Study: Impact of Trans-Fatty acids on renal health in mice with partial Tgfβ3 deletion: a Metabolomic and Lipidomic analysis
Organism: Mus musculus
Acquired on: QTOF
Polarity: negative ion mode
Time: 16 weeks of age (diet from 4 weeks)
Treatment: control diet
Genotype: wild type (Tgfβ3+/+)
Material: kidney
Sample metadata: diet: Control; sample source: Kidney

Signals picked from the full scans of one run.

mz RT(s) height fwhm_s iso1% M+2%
508.873 1783 9.9e2 33 - -
194.951 1784 1.2e3 63 - -
318.891 1784 1.1e3 8 - -
148.948 1784 9.9e2 17 - -
494.875 1784 9.8e2 9 - -
413.001 1785 1.3e3 141 - -
294.884 1786 1.2e3 29 - -
598.850 1786 1.1e3 75 - -
152.978 1786 1.0e3 9 - -
344.863 1787 1.1e3 7 - -
213.916 1788 1.7e3 509 - -
742.954 1788 1.2e3 43 - -
290.933 1790 1.4e3 54 - -
394.975 1790 1.4e3 61 - -
267.934 1790 1.2e3 281 - -
363.925 1791 1.0e3 9 - -
889.117 1791 9.9e2 44 - -
390.875 1792 1.1e3 38 - -
439.890 1792 1.0e3 61 - -
276.900 1795 1.3e3 23 - -
732.047 1795 1.1e3 271 - -
94.995 1796 1.2e3 38 - -
1028.122 1796 1.2e3 99 - -
533.020 1797 1.6e3 301 - -
301.932 1797 1.6e3 193 - -
458.863 1797 1.1e3 36 - -
148.951 1797 1.0e3 14 - -
365.889 1798 1.4e3 337 - -
550.799 1798 1.2e3 211 - -
329.958 1799 1.2e3 136 - -
312.172 1799 1.0e3 19 - -
243.890 1799 1.0e3 8 - -
225.916 1801 1.1e3 81 - -
148.950 1801 1.1e3 27 - -
209.927 1802 2.2e3 312 - -
878.087 1802 1.5e3 308 - -
404.857 1802 1.2e3 9 - -
1049.934 1802 1.1e3 199 - -
248.883 1803 1.8e3 50 - -
97.946 1803 1.0e3 34 - -
